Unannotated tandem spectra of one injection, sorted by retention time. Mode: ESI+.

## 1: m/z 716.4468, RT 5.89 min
BEGIN PEAKS
201.1604 26.0
211.1440 13.4
215.1752 15.4
257.1129 100.0
258.1171 14.5
271.1287 35.4
284.1602 31.0
324.2280 41.3
356.1811 58.5
369.2130 82.0
370.1982 85.3
371.2007 16.7
384.2119 21.3
395.2648 18.8
409.2802 72.2
410.2829 18.5
441.2338 44.2
442.2370 11.3
455.2498 66.0
456.2531 15.5
469.2650 18.4
692.4335 17.7
END PEAKS

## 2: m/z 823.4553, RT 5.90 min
BEGIN PEAKS
102.0575 3.2
128.0717 6.0
257.1131 91.0
258.1169 12.5
266.1494 4.0
270.1445 7.5
271.1311 2.7
284.1605 13.1
341.2169 2.5
342.2015 17.2
343.2054 3.7
369.2126 23.3
370.1961 100.0
371.1990 19.1
372.2014 2.5
454.2657 3.3
455.2491 61.7
456.2514 16.7
457.2542 3.0
END PEAKS

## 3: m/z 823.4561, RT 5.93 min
BEGIN PEAKS
102.0571 3.0
128.0713 7.2
185.0912 2.8
257.1131 100.0
258.1162 13.2
266.1473 3.8
270.1440 3.8
284.1603 14.2
285.1605 2.6
328.1846 2.1
342.2009 19.3
343.2066 3.6
369.2126 17.7
370.1967 97.5
371.1997 21.0
372.2037 3.2
455.2496 56.1
456.2531 15.5
457.2556 2.5
END PEAKS

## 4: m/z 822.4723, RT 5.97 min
BEGIN PEAKS
101.0715 4.5
128.0721 5.7
185.0963 3.2
256.1285 100.0
257.1151 41.1
258.1171 7.6
266.1514 5.3
270.1454 2.6
271.1288 10.2
284.1601 8.7
285.1622 2.7
327.2031 3.0
341.2181 12.6
342.1994 8.0
369.2126 85.1
370.2000 36.1
371.2053 6.1
384.2136 6.1
454.2647 48.3
455.2587 17.8
456.2517 4.4
469.2648 4.4
END PEAKS

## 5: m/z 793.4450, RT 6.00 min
BEGIN PEAKS
102.0570 4.1
128.0706 7.6
169.0963 5.2
229.1195 2.2
257.1115 96.9
258.1140 10.0
268.1635 19.1
269.1693 3.2
314.1638 2.2
325.2169 2.0
328.1832 15.0
329.1891 2.3
353.2150 17.1
354.2164 2.7
356.1786 100.0
357.1805 19.8
358.1824 2.0
441.2320 48.9
442.2329 10.7
END PEAKS

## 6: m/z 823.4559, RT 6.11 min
BEGIN PEAKS
102.0565 3.7
128.0715 10.7
142.0872 4.0
257.1131 100.0
258.1165 10.2
266.1487 3.5
268.1642 3.5
271.1297 24.9
272.1288 4.5
284.1572 10.9
342.1990 18.5
343.2001 4.5
369.2110 18.7
370.1963 91.4
371.1993 19.3
372.1989 4.3
384.2108 19.7
385.2138 4.2
455.2488 46.9
456.2527 10.7
469.2623 8.3
470.2647 3.6
END PEAKS

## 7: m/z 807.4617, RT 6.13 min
BEGIN PEAKS
128.0720 4.6
142.0865 11.2
169.0982 9.0
257.1127 25.5
258.1145 4.9
268.1661 20.6
269.1705 4.3
270.1440 5.9
271.1284 94.6
272.1330 16.4
314.1719 4.0
342.2004 13.8
353.2169 15.6
356.1794 11.8
369.2140 5.9
370.1955 100.0
371.1979 14.4
372.2040 3.8
441.2350 7.1
454.2648 4.2
455.2493 53.1
456.2537 12.7
END PEAKS

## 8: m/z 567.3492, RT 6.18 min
BEGIN PEAKS
101.0725 16.5
114.0924 7.0
142.0872 31.0
143.0894 2.3
159.1105 3.1
197.1309 2.3
214.1543 11.1
224.1363 2.3
225.1246 2.4
242.1509 10.6
256.1272 3.5
270.1443 100.0
271.1472 15.1
272.1499 3.2
323.2117 2.5
341.2132 2.4
355.2290 2.8
383.2299 20.3
384.2267 5.3
482.2981 3.4
END PEAKS

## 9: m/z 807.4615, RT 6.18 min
BEGIN PEAKS
102.0564 3.7
128.0714 8.0
169.0972 6.2
257.1127 100.0
258.1164 12.1
268.1648 19.6
269.1681 2.9
270.1444 3.7
271.1282 2.0
328.1849 2.1
342.2018 17.8
343.2047 3.1
353.2175 17.6
354.2197 3.2
369.2112 3.3
370.1962 99.0
371.1996 19.8
372.2008 2.9
454.2653 2.5
455.2493 62.5
456.2526 15.9
457.2535 2.3
END PEAKS

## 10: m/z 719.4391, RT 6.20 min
BEGIN PEAKS
201.1591 34.1
257.1127 90.2
258.1174 13.8
268.1658 9.6
270.1450 15.4
271.1293 11.4
324.2260 15.2
342.2013 14.0
353.2197 25.0
354.2210 6.3
369.2131 9.2
370.1967 100.0
371.1992 18.8
383.2316 6.5
384.2157 10.2
409.2789 17.3
454.2659 6.3
455.2492 86.0
456.2527 19.8
469.2708 7.4
631.4153 60.6
632.4175 21.7
END PEAKS

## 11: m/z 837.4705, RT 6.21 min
BEGIN PEAKS
102.0565 3.2
142.0866 10.4
185.0927 2.5
215.1381 2.2
243.1331 2.1
257.1118 6.6
266.1492 3.8
271.1280 100.0
272.1316 14.2
284.1595 13.9
285.1618 2.3
328.1843 3.7
356.2165 13.6
357.2206 2.8
369.2117 16.5
370.2015 6.0
384.2115 86.9
385.2148 17.7
386.2166 2.0
455.2487 4.0
469.2639 55.4
470.2661 15.1
END PEAKS

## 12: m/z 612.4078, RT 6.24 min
BEGIN PEAKS
183.1492 49.0
184.1514 5.1
197.1267 4.1
201.1592 13.8
211.1438 100.0
212.1461 15.0
214.1556 4.7
215.1380 3.9
296.1958 79.8
297.1996 13.1
310.2109 7.2
324.2272 58.9
325.2312 20.2
381.2476 28.9
382.2531 7.2
409.2794 22.2
410.2813 8.4
509.3054 6.1
594.3953 3.6
610.3701 17.2
610.8685 18.7
612.4042 8.9
END PEAKS

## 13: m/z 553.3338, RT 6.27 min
BEGIN PEAKS
100.0774 4.0
101.0739 17.1
102.0561 3.2
128.0710 19.3
197.1278 3.4
214.1584 4.4
228.1338 7.9
242.1491 6.9
256.1286 100.0
256.2986 10.3
257.1299 16.7
257.3042 6.3
258.1365 2.3
325.2284 2.4
341.2161 5.2
356.1764 2.6
369.2137 26.4
370.2056 5.7
468.2823 3.4
469.2807 2.4
END PEAKS

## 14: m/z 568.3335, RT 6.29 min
BEGIN PEAKS
101.0729 23.4
102.0564 11.5
114.0912 20.9
128.0703 17.2
133.0844 6.8
142.0866 50.5
143.0926 7.1
177.1088 7.5
197.1340 6.7
200.1378 12.1
215.1394 16.2
243.1369 12.2
256.1291 16.6
257.1107 85.8
270.1444 81.7
271.1289 100.0
272.1333 7.8
356.2206 8.3
369.2060 17.2
370.1967 18.3
384.2078 23.6
483.2850 9.8
END PEAKS

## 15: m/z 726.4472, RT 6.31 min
BEGIN PEAKS
142.0868 10.2
201.1601 34.7
215.1746 4.3
257.1133 8.2
268.1664 6.8
271.1286 98.2
272.1323 14.5
328.1865 5.0
353.2166 15.4
356.2161 14.5
370.1958 14.1
384.2122 100.0
385.2148 18.3
409.2787 8.4
455.2508 15.1
456.2517 4.0
469.2650 88.7
470.2676 25.4
631.4155 82.3
632.4191 29.1
633.4184 7.1
645.4314 6.7
END PEAKS

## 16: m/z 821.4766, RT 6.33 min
BEGIN PEAKS
102.0568 4.4
142.0875 12.2
169.0987 5.9
257.1139 15.6
268.1657 20.5
270.1438 6.5
271.1291 100.0
272.1321 11.5
282.1792 3.4
328.1870 3.0
353.2166 13.2
354.2213 4.0
356.2173 12.9
357.2209 3.0
370.1960 13.8
371.1981 3.4
383.2281 4.7
384.2120 80.5
385.2149 17.0
455.2465 8.6
469.2635 43.0
470.2664 12.0
END PEAKS

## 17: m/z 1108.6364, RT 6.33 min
BEGIN PEAKS
256.1282 12.4
313.1865 5.0
355.1978 37.7
356.2013 7.2
384.2235 4.3
440.2500 100.0
441.2540 24.1
442.2563 3.8
568.3066 18.5
569.3062 6.1
667.3766 86.0
668.3800 31.1
669.3809 9.4
738.4139 40.1
739.4132 15.9
740.4199 3.8
823.4658 38.4
824.4697 15.9
825.4762 4.3
910.4959 5.9
1006.5802 3.5
1108.6355 6.4
END PEAKS

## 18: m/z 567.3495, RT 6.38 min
BEGIN PEAKS
101.0730 17.6
114.0937 9.2
128.0713 3.3
142.0858 17.7
159.1177 4.6
197.1236 2.3
214.1555 13.5
215.1603 2.3
224.1411 2.7
242.1472 10.3
256.1285 15.9
257.1364 3.2
270.1450 100.0
271.1446 12.9
323.2101 2.2
341.2141 2.5
369.2170 5.7
383.2305 16.2
384.2326 5.0
482.2977 3.8
END PEAKS

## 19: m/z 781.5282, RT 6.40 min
BEGIN PEAKS
133.0871 1.0
184.0729 12.6
185.0780 1.0
781.5261 100.0
END PEAKS

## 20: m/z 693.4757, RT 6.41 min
BEGIN PEAKS
427.2122 0.6
480.2657 1.9
481.2672 0.6
533.3298 0.5
579.3345 5.6
580.3386 1.9
593.3518 0.7
648.3943 0.6
674.4120 0.8
693.4745 100.0
END PEAKS

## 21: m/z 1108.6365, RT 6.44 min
BEGIN PEAKS
256.1300 10.9
355.1970 33.0
356.2003 6.1
384.2231 4.0
440.2493 91.6
441.2535 20.9
454.2659 6.5
568.3090 22.1
569.3107 6.7
667.3771 100.0
668.3798 36.6
669.3860 9.1
738.4150 44.5
739.4179 18.1
740.4200 4.4
823.4681 50.6
824.4727 23.1
825.4728 4.9
910.4994 9.8
911.5001 4.4
1005.5763 6.0
1108.6392 12.8
END PEAKS

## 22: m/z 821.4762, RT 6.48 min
BEGIN PEAKS
102.0566 3.8
142.0869 11.1
169.0980 5.4
215.1395 2.5
243.1322 2.6
257.1125 3.1
268.1649 16.7
269.1694 2.7
271.1284 100.0
272.1316 13.9
328.1865 3.7
353.2174 15.4
354.2204 3.0
356.2170 13.1
357.2202 2.3
370.1957 3.2
384.2118 79.5
385.2152 17.6
455.2480 2.2
469.2644 50.2
470.2678 13.4
527.3178 2.4
END PEAKS

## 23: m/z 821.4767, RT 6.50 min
BEGIN PEAKS
102.0570 4.2
142.0872 10.9
169.0967 6.5
243.1319 2.4
257.1133 15.0
268.1651 17.9
269.1694 2.7
271.1292 100.0
272.1330 12.3
328.1848 3.7
353.2179 13.2
354.2238 2.9
356.2174 11.0
357.2186 3.0
370.1974 14.8
371.1971 2.4
384.2116 81.4
385.2160 16.5
386.2177 2.6
455.2484 8.1
469.2655 45.1
470.2679 10.9
END PEAKS

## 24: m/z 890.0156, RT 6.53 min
BEGIN PEAKS
256.1282 9.4
296.1967 8.2
355.1969 6.8
369.2163 15.2
381.2493 6.8
440.2501 14.7
454.2655 26.0
455.2633 10.9
626.4286 10.5
648.4070 26.6
649.4081 17.9
660.4113 10.6
662.4241 8.7
663.4239 5.8
667.3831 9.6
681.4027 15.3
682.4068 7.7
837.4814 7.1
886.5082 7.5
887.0052 9.7
887.5128 8.4
890.0256 100.0
END PEAKS

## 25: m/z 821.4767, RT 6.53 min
BEGIN PEAKS
102.0556 3.3
114.0930 4.9
142.0888 8.5
169.0963 3.0
257.1124 12.6
268.1654 16.2
269.1673 3.9
270.1432 4.7
271.1284 100.0
272.1322 12.8
282.1827 3.7
325.2186 2.6
328.1866 2.7
353.2158 22.3
356.2195 12.7
370.1941 6.3
384.2138 78.9
385.2147 21.2
386.2189 3.2
455.2480 3.5
469.2653 53.3
470.2719 11.2
END PEAKS

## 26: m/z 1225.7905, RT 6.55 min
BEGIN PEAKS
166.0836 0.9
218.1340 0.9
353.2229 3.1
375.2960 0.9
384.2087 1.6
455.2490 2.4
468.2881 1.2
469.2682 7.1
470.2693 1.9
546.3597 0.9
551.2588 0.9
552.3186 1.0
564.3366 1.3
568.3469 1.6
587.3331 1.0
607.3858 1.0
654.3210 0.9
736.4225 1.2
821.4825 1.5
1221.9777 1.5
1223.0176 1.0
1225.7976 100.0
END PEAKS

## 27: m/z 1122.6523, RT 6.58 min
BEGIN PEAKS
256.1273 9.5
327.2061 3.5
355.1958 30.1
356.1978 6.0
369.2126 6.9
384.2252 2.9
454.2648 100.0
455.2681 22.5
456.2736 4.4
582.3234 16.6
583.3276 4.9
681.3942 62.5
682.3952 25.2
683.3972 5.8
752.4299 25.2
753.4344 10.6
754.4371 2.8
837.4847 24.1
838.4904 13.0
839.4905 3.0
924.5145 5.5
1122.6519 5.7
END PEAKS

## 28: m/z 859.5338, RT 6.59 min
BEGIN PEAKS
256.1292 20.9
296.1962 23.1
355.1968 49.1
356.2012 10.0
381.2480 35.7
382.2531 7.9
426.2706 20.2
440.2496 60.6
441.2528 14.5
454.2645 37.5
455.2668 12.0
509.3090 21.5
568.3092 11.6
626.4232 100.0
627.4252 33.3
628.4313 8.3
650.4215 11.9
667.3766 60.8
668.3807 21.1
738.4144 22.9
823.4671 23.7
824.4708 12.3
END PEAKS

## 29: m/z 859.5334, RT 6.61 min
BEGIN PEAKS
256.1289 27.9
296.1962 30.3
355.1960 67.7
356.2002 12.6
381.2482 40.9
382.2496 9.7
426.2693 19.8
440.2491 20.2
454.2653 89.3
455.2666 20.2
509.3051 20.2
565.3692 7.4
582.3225 11.8
626.4222 100.0
627.4252 35.7
639.3836 12.0
650.4244 10.1
667.3773 54.4
668.3824 16.9
738.4138 20.2
823.4685 22.9
824.4694 10.7
END PEAKS

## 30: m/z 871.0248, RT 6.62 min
BEGIN PEAKS
256.1274 44.2
296.1955 37.5
355.1945 65.6
369.2091 73.3
381.2447 58.7
395.2614 25.1
440.2456 65.9
442.2619 34.4
454.2630 100.0
468.2788 75.6
509.3039 29.4
612.4066 65.4
613.4073 27.3
626.4194 79.0
627.4254 24.0
640.4390 57.1
648.4035 39.7
667.3749 87.8
681.3917 62.0
738.4149 28.1
823.4664 37.3
837.4830 29.3
END PEAKS

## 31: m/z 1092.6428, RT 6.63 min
BEGIN PEAKS
187.1120 12.3
256.1322 18.0
355.1997 39.2
377.3248 30.3
378.3201 16.2
393.3221 16.1
440.2498 23.1
454.2648 100.0
455.2665 14.8
544.3599 26.3
545.3595 24.2
546.3653 13.5
582.3047 11.7
654.3878 11.4
667.3777 70.9
668.3730 26.1
706.4375 75.5
707.4442 25.0
738.4139 24.0
739.4355 23.2
823.4636 32.5
894.5090 13.5
END PEAKS

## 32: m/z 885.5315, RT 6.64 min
BEGIN PEAKS
256.1290 22.2
296.1947 19.9
310.2129 9.7
355.1979 17.3
369.2115 29.4
381.2475 12.4
440.2505 28.1
454.2659 64.6
455.2680 19.9
468.2833 12.1
544.3649 12.5
582.3278 16.6
626.4237 12.3
634.3936 13.8
648.4064 100.0
649.4100 36.3
662.4191 25.7
667.3765 15.7
681.3923 49.2
682.3998 13.9
752.4276 10.8
837.4861 18.4
END PEAKS

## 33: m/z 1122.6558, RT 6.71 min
BEGIN PEAKS
270.1471 14.5
369.2134 46.6
370.2220 8.8
412.2548 3.2
454.2665 100.0
455.2680 30.8
468.2810 18.1
469.2835 7.8
582.3265 20.7
583.3301 6.1
669.3884 3.3
681.3901 86.0
682.3990 25.9
683.3969 6.5
752.4269 32.1
753.4301 10.9
837.4860 33.8
838.4935 16.0
924.5123 8.5
925.5156 5.2
1020.5977 3.5
1122.6490 6.3
END PEAKS

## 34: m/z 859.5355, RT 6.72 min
BEGIN PEAKS
270.1451 27.0
296.1991 27.7
369.2118 64.8
370.2188 10.9
381.2476 40.8
382.2545 10.5
426.2734 25.3
454.2665 100.0
455.2707 24.8
509.3080 22.2
582.3247 19.1
612.4083 56.0
613.4078 18.2
626.4219 57.1
627.4265 20.7
667.3762 31.4
668.3881 14.5
681.3906 29.2
752.4330 10.5
823.4718 14.1
837.4904 16.4
838.4935 9.7
END PEAKS

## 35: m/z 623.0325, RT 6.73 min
BEGIN PEAKS
211.1452 4.7
289.9429 5.4
291.9406 4.2
296.1960 4.4
331.9527 9.9
351.9601 6.8
353.9530 4.9
373.9627 3.9
393.9709 17.7
395.9684 4.8
413.9753 11.9
415.9707 10.8
455.9879 17.6
457.9812 5.4
475.9930 21.3
477.9890 38.0
478.9890 5.5
540.0063 93.1
541.0102 12.1
558.0165 27.1
559.0190 4.5
623.0317 100.0
END PEAKS

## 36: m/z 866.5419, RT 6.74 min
BEGIN PEAKS
256.1272 22.2
270.1439 13.3
296.1951 33.8
355.1971 67.7
369.2122 30.9
381.2510 58.9
426.2757 16.0
440.2515 23.9
454.2679 83.8
455.2696 25.8
468.2849 16.2
483.3111 24.7
509.3037 17.6
582.3327 16.8
624.4083 15.8
626.4201 100.0
627.4241 24.8
667.3790 17.3
681.3990 37.5
682.4005 23.1
752.4476 15.3
837.4973 17.9
END PEAKS

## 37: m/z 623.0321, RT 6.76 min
BEGIN PEAKS
211.1426 6.7
289.9412 6.5
291.9397 5.1
296.1972 10.4
329.9594 4.2
331.9540 8.5
351.9592 8.6
353.9546 4.6
373.9626 4.3
381.2488 5.0
393.9702 20.0
395.9623 4.9
413.9775 15.4
415.9728 10.5
455.9871 16.7
457.9825 5.9
475.9949 21.8
477.9912 34.1
540.0074 100.0
541.0062 8.8
558.0165 30.2
623.0331 92.1
END PEAKS

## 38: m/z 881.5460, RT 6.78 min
BEGIN PEAKS
256.1286 35.2
296.1959 18.9
355.1941 25.9
369.2114 48.8
381.2486 28.2
383.2295 16.6
437.3601 27.7
442.2607 22.2
454.2669 29.8
468.2793 100.0
469.2829 28.2
509.3071 18.3
531.2587 15.4
626.4205 80.2
627.4235 28.2
640.4373 16.8
648.4044 16.5
681.3913 17.7
695.4087 54.2
696.4089 17.9
766.4503 13.1
851.4970 17.2
END PEAKS

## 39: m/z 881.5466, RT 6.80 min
BEGIN PEAKS
256.1298 32.8
296.1949 30.6
297.1987 16.1
355.1978 26.0
369.2135 74.1
381.2496 44.4
383.2271 18.8
442.2610 19.3
454.2622 56.2
468.2791 92.8
469.2859 28.5
509.3044 19.9
626.4297 100.0
627.4265 31.1
640.4457 23.9
648.4089 35.0
649.4039 14.1
681.3915 45.4
695.4077 41.9
696.4172 19.9
752.4252 16.6
851.5064 18.3
END PEAKS

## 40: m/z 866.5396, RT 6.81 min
BEGIN PEAKS
256.1303 36.6
270.1473 20.5
296.1985 33.8
341.2193 20.6
355.1939 25.9
369.2133 43.7
381.2513 53.3
395.2689 18.5
426.2723 19.2
440.2495 35.1
454.2665 85.4
455.2697 21.6
468.2789 69.2
469.2789 18.1
509.3180 23.3
626.4275 100.0
627.4364 31.3
640.4382 30.0
667.3821 22.3
681.3984 55.9
752.4369 29.0
837.4843 32.5
END PEAKS

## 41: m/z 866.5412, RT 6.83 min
BEGIN PEAKS
270.1446 26.9
296.1956 29.8
341.2175 10.2
369.2122 61.7
370.2133 16.3
381.2474 37.5
382.2535 13.5
426.2733 17.9
440.2540 10.3
454.2646 100.0
455.2678 28.5
468.2827 17.1
509.3043 24.2
582.3200 13.7
626.4216 99.2
627.4244 34.8
650.4230 11.5
681.3956 55.5
682.3956 24.6
752.4351 20.7
837.4869 25.2
838.4986 10.1
END PEAKS

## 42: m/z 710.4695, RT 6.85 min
BEGIN PEAKS
173.1286 31.2
201.1231 22.9
245.1863 47.1
246.1909 11.3
264.2321 30.3
270.1446 47.2
282.2405 11.9
284.3321 12.6
288.1561 10.6
292.2279 100.0
293.2305 18.1
310.2363 38.4
351.2648 30.7
361.2490 46.9
379.2575 39.2
380.2560 11.3
419.2480 14.2
430.2722 27.1
448.2816 52.4
449.2869 18.5
466.2908 24.4
467.2923 10.8
END PEAKS

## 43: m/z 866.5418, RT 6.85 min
BEGIN PEAKS
246.1802 12.2
270.1423 25.1
296.1955 41.3
369.2122 69.6
370.2139 13.1
381.2500 59.5
409.2840 13.8
426.2692 21.7
454.2644 87.3
455.2709 17.0
468.2816 41.7
509.3071 32.7
582.3227 11.4
612.4031 11.5
626.4238 100.0
627.4323 37.2
650.4254 12.5
681.3964 58.6
682.4012 21.7
752.4346 19.4
837.4826 21.3
838.4837 12.1
END PEAKS

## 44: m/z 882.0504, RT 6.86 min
BEGIN PEAKS
270.1450 22.0
296.1984 12.0
369.2125 55.4
370.2173 10.6
371.2267 4.8
381.2491 24.4
442.2659 11.9
468.2811 100.0
469.2839 24.4
509.3066 15.0
596.3417 10.2
626.4229 70.2
627.4262 27.1
628.4300 4.8
666.4178 7.9
669.3937 9.1
695.4084 40.0
696.4129 14.1
766.4442 10.3
767.4483 5.3
851.4985 15.7
852.5059 9.5
END PEAKS

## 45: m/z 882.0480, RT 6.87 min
BEGIN PEAKS
270.1455 29.1
296.1976 15.5
369.2121 62.9
370.2150 10.7
381.2492 26.0
442.2647 17.6
454.2652 16.3
468.2813 100.0
469.2840 27.3
509.3072 15.3
596.3419 9.6
626.4249 72.8
627.4269 25.5
640.4370 8.7
666.4194 9.3
669.3888 9.2
681.3880 7.4
695.4098 46.0
696.4118 19.5
766.4529 12.8
851.4984 14.1
852.5004 7.4
END PEAKS

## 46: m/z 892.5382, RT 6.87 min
BEGIN PEAKS
228.1741 9.2
246.1794 12.1
270.1488 21.9
296.1930 14.8
310.2141 10.7
369.2134 62.5
370.2184 15.5
381.2547 13.5
454.2697 15.1
467.3172 8.5
468.2804 100.0
469.2817 24.6
596.3391 11.4
626.4247 8.5
648.4064 76.5
649.4066 40.3
662.4216 23.3
681.3856 10.3
695.4073 35.8
696.4153 10.4
766.4490 10.4
851.5045 16.8
END PEAKS

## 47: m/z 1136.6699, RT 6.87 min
BEGIN PEAKS
270.1468 10.2
369.2129 21.4
370.2211 8.4
426.2733 5.6
468.2806 100.0
469.2781 22.1
485.3041 6.8
596.3452 11.1
597.3488 6.0
598.3968 4.6
681.3923 5.0
682.4043 4.6
695.4053 53.5
696.4111 21.4
697.4332 5.3
712.6881 4.9
766.4509 32.5
767.4464 8.5
767.4872 7.4
851.5060 24.8
852.5155 6.6
1033.5933 7.0
END PEAKS

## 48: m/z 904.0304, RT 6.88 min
BEGIN PEAKS
242.1518 5.0
283.0159 3.4
284.3307 100.0
285.1920 3.5
285.3325 20.8
435.3090 3.2
447.2900 6.0
449.3030 8.6
451.3092 3.7
454.2561 8.0
455.2719 3.3
465.2485 3.2
465.2934 6.2
467.3168 9.5
468.2739 7.5
479.2800 6.4
596.3362 5.9
634.3936 3.4
682.4073 3.9
695.4137 6.3
901.5539 3.8
904.0247 19.5
END PEAKS

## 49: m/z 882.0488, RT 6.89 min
BEGIN PEAKS
270.1445 34.3
296.1960 25.7
369.2112 53.9
370.2157 13.4
381.2494 38.8
383.2283 29.2
395.2640 21.3
442.2680 25.4
454.2666 50.2
455.2700 18.7
468.2799 100.0
469.2845 39.5
509.3075 18.8
596.3404 13.7
626.4227 85.3
627.4302 31.8
640.4406 30.4
681.3887 22.8
695.4052 52.0
696.4191 24.6
766.4470 15.9
851.4927 13.2
END PEAKS

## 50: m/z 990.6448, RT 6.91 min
BEGIN PEAKS
135.1205 0.9
229.1238 0.9
259.1233 0.8
313.2763 0.7
325.2146 0.8
334.2118 0.7
339.2796 0.7
341.1328 1.2
425.1922 0.8
447.3011 0.9
539.2322 0.9
554.3320 0.7
623.4363 0.8
744.5016 12.6
745.5029 6.2
746.5009 1.1
930.6352 3.2
931.6440 2.3
932.6220 0.9
933.6354 0.8
988.6566 1.9
990.6532 100.0
END PEAKS

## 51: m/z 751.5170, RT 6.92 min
BEGIN PEAKS
109.0260 1.4
145.0511 1.3
151.0596 1.3
168.0628 1.5
184.0708 2.9
187.0648 1.6
189.0913 1.3
205.0773 1.5
302.1978 1.9
368.3507 10.5
369.2527 1.8
369.3549 2.9
377.2645 1.4
393.2535 1.5
395.2056 1.6
397.1719 1.2
401.2078 1.4
409.3175 1.3
424.2224 1.6
749.4424 1.5
749.4833 1.8
751.5181 100.0
END PEAKS

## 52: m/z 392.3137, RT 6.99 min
BEGIN PEAKS
138.0475 3.4
147.1178 4.7
157.0997 12.5
193.0356 3.1
202.1073 6.9
209.1351 9.5
214.1329 3.0
221.1763 3.2
225.1613 4.3
227.1427 4.3
237.1130 3.5
239.1461 4.5
239.1792 4.2
249.0204 3.0
249.1592 3.1
262.1779 100.0
263.1812 12.8
264.1786 3.8
268.1798 3.9
303.2087 3.6
347.2018 3.2
374.2924 4.0
END PEAKS

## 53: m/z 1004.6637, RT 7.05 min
BEGIN PEAKS
363.1719 0.7
419.2354 0.7
519.2588 0.6
531.2811 0.7
758.5151 6.6
759.5164 3.6
944.6417 3.0
945.6430 2.1
1002.6489 2.0
1004.6633 100.0
END PEAKS

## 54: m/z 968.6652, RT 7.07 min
BEGIN PEAKS
213.1950 6.2
255.1698 19.1
256.1688 6.7
270.2172 13.2
286.2353 4.5
340.2587 28.8
341.2624 7.0
346.2586 15.2
368.2538 98.7
369.2564 22.8
453.3064 96.7
454.3104 25.4
455.3104 5.1
459.3436 6.3
497.2792 4.8
510.3282 100.0
511.3306 28.2
512.3350 4.3
516.3627 8.2
623.4113 26.0
624.4158 9.1
722.5186 8.9
END PEAKS

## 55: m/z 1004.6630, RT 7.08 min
BEGIN PEAKS
111.0843 3.5
155.0590 2.9
235.0921 4.0
289.1562 2.7
351.1964 3.7
362.1737 3.4
370.2292 3.4
449.2989 4.5
454.2573 2.8
497.2988 4.0
498.2788 3.4
519.2571 7.3
520.2622 6.2
555.3658 2.9
758.5014 7.3
759.5184 9.9
944.6332 4.5
945.6289 3.3
946.6426 2.9
1002.5795 3.0
1002.6420 17.0
1004.6607 100.0
END PEAKS

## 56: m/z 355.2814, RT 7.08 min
BEGIN PEAKS
100.1146 6.1
296.3305 49.7
297.3329 10.7
311.2934 3.5
338.3771 100.0
339.3800 23.9
355.2836 8.1
END PEAKS

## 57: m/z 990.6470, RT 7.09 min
BEGIN PEAKS
519.2605 0.8
744.4976 6.6
745.5046 3.3
746.4951 0.8
930.6298 1.5
931.6279 0.9
988.6368 0.5
990.6444 100.0
END PEAKS

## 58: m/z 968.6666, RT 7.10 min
BEGIN PEAKS
213.1958 8.7
255.1733 16.4
256.1693 6.8
268.2274 5.4
270.2198 16.9
271.2226 7.1
286.2361 5.6
340.2613 32.3
341.2635 5.2
346.2600 12.9
368.2570 97.2
369.2589 22.3
453.3096 99.9
454.3098 23.5
459.3416 5.8
497.2780 7.2
510.3308 100.0
511.3357 29.1
516.3636 6.8
623.4183 21.5
624.4183 5.5
722.5213 5.4
END PEAKS

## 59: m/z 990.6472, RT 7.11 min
BEGIN PEAKS
127.1107 0.8
211.1425 0.7
270.2194 0.9
275.1231 0.7
371.2420 0.7
481.2937 0.9
515.3196 0.8
519.2643 1.2
519.2892 1.5
532.3032 0.8
538.3457 0.7
543.2602 1.0
550.3489 0.7
563.2856 1.0
744.4973 6.4
745.4999 2.9
746.5103 1.5
804.5134 0.9
930.6218 1.6
931.6279 1.0
988.6494 0.8
990.6482 100.0
END PEAKS

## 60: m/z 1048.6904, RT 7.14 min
BEGIN PEAKS
189.0839 1.0
227.1797 1.1
229.1531 1.0
242.1485 1.0
264.1294 1.1
277.2184 1.1
306.1059 1.2
342.0201 1.0
347.2095 1.0
362.0243 1.1
369.2174 1.0
544.3648 1.0
622.0299 1.6
682.5770 1.0
758.5121 7.4
759.5175 3.2
944.6600 2.4
945.6463 1.3
980.3947 1.0
990.6637 1.3
1046.6914 1.1
1048.6908 100.0
END PEAKS

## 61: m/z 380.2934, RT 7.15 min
BEGIN PEAKS
144.1003 5.0
149.1355 6.7
157.1022 35.2
158.1059 19.0
159.0677 14.6
159.1178 23.1
160.1219 15.6
172.0755 25.2
173.0828 10.3
185.1338 5.0
197.1371 4.7
198.1418 7.8
214.1280 4.6
222.1437 4.2
242.1502 5.2
252.1824 6.6
253.1875 6.9
256.1682 7.2
270.1931 5.9
377.3237 6.6
378.3206 24.1
380.2981 100.0
END PEAKS

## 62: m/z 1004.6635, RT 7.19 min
BEGIN PEAKS
758.5181 5.0
759.5175 2.0
760.5256 0.5
944.6397 2.0
945.6473 1.5
946.6321 0.7
1002.6506 1.0
1004.6625 100.0
END PEAKS

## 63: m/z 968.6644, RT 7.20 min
BEGIN PEAKS
213.1953 10.0
255.1698 21.7
256.1672 7.0
270.2169 25.5
271.2188 4.7
286.2389 5.5
340.2583 32.9
341.2619 8.2
346.2567 14.5
355.2665 4.7
368.2527 100.0
369.2566 21.0
453.3068 80.3
454.3089 25.2
459.3441 8.3
510.3275 94.9
511.3302 23.2
516.3647 8.9
623.4135 15.9
624.4128 7.1
722.5200 10.3
723.5225 4.7
END PEAKS

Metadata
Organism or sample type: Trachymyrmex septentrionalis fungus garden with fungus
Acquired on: maXis
Sample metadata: strain: JKS1884; extract: dichloromethane-methanol 2:1; method: C18 reverse phase, ESI positive, maXis Q-TOF; material: fungus garden
Study: 3D Trachymyrmex septentrionalis fungus garden colonized with JKS1884 - deconstruction
